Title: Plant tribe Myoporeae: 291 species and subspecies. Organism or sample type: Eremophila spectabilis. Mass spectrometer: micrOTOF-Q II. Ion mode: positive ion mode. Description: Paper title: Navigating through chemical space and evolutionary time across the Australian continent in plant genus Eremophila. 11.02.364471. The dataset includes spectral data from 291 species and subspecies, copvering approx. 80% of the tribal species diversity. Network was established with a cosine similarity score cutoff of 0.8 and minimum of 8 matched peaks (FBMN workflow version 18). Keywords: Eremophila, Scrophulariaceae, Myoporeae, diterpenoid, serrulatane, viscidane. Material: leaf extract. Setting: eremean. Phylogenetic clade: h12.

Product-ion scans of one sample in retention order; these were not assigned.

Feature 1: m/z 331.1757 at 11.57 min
strong (>30%): 69.0341 109.1007 139.0748 151.0740 175.1115 201.1292 217.1533 219.1337 239.1426 285.1862

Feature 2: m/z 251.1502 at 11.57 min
strong (>30%): 79.0542 93.0683 95.0868 107.0856 119.0856 131.0857 135.0802 149.0956 177.0916 191.1403

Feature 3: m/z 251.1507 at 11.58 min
strong (>30%): 93.0703 95.0863 105.0697 107.0866 119.0861 131.0859 133.0993 135.0810 177.0916 191.1440

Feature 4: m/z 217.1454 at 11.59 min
strong (>30%): 93.0713 107.0844 119.0888 121.0654
medium (5-30%): 91.0543 105.0683 117.0727 133.1020 161.0967 175.1147

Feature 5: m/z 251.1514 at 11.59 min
strong (>30%): 105.0690 119.0858 135.0802 177.0910 191.1429
medium (5-30%): 93.0715 95.0864 123.0818 131.0892 173.1309

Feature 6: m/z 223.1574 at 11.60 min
strong (>30%): 93.0715 95.0848 107.0861 111.0798 121.1010 137.0965
medium (5-30%): 81.0700 105.0706 109.0999 123.0817

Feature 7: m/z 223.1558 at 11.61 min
strong (>30%): 81.0692 93.0696 95.0866 107.0853 111.0805 121.1006 137.0958
medium (5-30%): 69.0692 109.1020 135.0798

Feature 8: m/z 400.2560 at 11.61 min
strong (>30%): 129.0535 139.0760 145.1016 163.1125 175.1489 177.1303 203.1457 257.1508 287.2013 297.1884

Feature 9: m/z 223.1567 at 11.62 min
strong (>30%): 107.0859 109.1021 137.0961
medium (5-30%): 69.0683 81.0701 93.0697 95.0874 111.0801 121.1015 123.0816

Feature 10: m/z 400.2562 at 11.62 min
strong (>30%): 129.0552 139.0751 145.1016 163.1137 175.1473 177.1258 203.1435 287.2006 289.1830 315.1974

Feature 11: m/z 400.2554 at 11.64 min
strong (>30%): 129.0551 139.0745 175.1472 203.1418 275.1628 287.2039 315.1937
medium (5-30%): 145.1018 163.1097 257.1516

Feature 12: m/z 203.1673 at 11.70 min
strong (>30%): 105.0701 119.0840 133.1009
medium (5-30%): 67.0547 81.0702 93.0714 95.0833 107.0867 145.1017 147.1197

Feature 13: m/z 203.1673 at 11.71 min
strong (>30%): 105.0704 119.0852 133.1005 147.1169
medium (5-30%): 81.0692 91.0560 93.0712 95.0875 106.0741 109.0994

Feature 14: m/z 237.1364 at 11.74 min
strong (>30%): 81.0708 93.0713 95.0855 105.0702 107.0867 119.0869 121.1014 133.1034 135.0805 177.1245

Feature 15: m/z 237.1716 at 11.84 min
strong (>30%): 81.0702 93.0704 107.0856 109.0652 109.1014
medium (5-30%): 69.0705 95.0857 111.0799 135.0814 135.1167

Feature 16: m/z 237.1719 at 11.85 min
strong (>30%): 81.0693 109.0656 109.1017 111.0811
medium (5-30%): 67.0543 69.0337 93.0700 95.0857 107.0854 135.0795

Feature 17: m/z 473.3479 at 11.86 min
strong (>30%): 237.1841
medium (5-30%): 219.1743 238.1883
weak (<5%): 109.1013 111.0777 135.1164 189.1291 220.1859 238.2654 239.2010

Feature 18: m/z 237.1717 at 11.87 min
strong (>30%): 81.0697 109.0649 109.1014 111.0808
medium (5-30%): 67.0550 69.0338 93.0704 95.0856 107.0858 135.0805

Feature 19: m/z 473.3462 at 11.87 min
strong (>30%): 237.1853
medium (5-30%): 109.1013 219.1742 238.1881
weak (<5%): 110.1019 111.0775 163.1095 201.1578 220.1717 239.1917

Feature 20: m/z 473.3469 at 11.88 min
strong (>30%): 237.1852
medium (5-30%): 219.1745 238.1888
weak (<5%): 109.1026 111.0811 201.1613 220.1814 239.1919

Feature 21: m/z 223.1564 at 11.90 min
strong (>30%): 119.0849 137.0966
medium (5-30%): 81.0700 93.0699 95.0866 105.0699 107.0857 109.1014 135.0803 138.1025

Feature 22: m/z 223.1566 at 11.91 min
strong (>30%): 137.0964
medium (5-30%): 67.0558 81.0704 93.0692 95.0852 107.0866 109.1027 119.0856 135.0788 138.0997

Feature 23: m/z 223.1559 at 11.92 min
strong (>30%): 137.0965
medium (5-30%): 81.0698 91.0555 93.0710 95.0846 105.0715 107.0866 109.1028 119.0860 121.1005

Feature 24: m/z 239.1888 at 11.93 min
strong (>30%): 81.0704 95.0858 107.0863 109.0645 109.1019
medium (5-30%): 93.0696 105.0686 111.0803 135.1166 147.1168

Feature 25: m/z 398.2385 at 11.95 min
strong (>30%): 129.0550 139.0753 271.1686 285.1867 303.1961 331.1894
medium (5-30%): 133.1014 269.1504 287.1669 332.1968

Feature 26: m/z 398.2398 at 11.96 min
strong (>30%): 139.0760 271.1700 285.1863 303.1945 331.1883
medium (5-30%): 129.0549 179.1056 269.1562 275.2052 332.1937

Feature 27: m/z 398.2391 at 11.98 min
strong (>30%): 139.0747 271.1670 285.1848 303.1961 331.1895
medium (5-30%): 191.1406 269.1525 287.1608 313.1830 332.1969

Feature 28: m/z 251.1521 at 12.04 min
strong (>30%): 151.0757
medium (5-30%): 83.0853 95.0851 105.0697 113.0962 145.1003 152.0795 159.0803 173.0949 177.0906

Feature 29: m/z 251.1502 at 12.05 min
strong (>30%): 151.0751
medium (5-30%): 83.0854 95.0853 113.0969 131.0855 145.1026 152.0783 159.0813 173.0949 177.0904

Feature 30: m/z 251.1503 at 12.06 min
strong (>30%): 151.0751
medium (5-30%): 83.0852 95.0864 113.0973 131.0870 145.1015 152.0803 159.0796 165.0895 177.0913
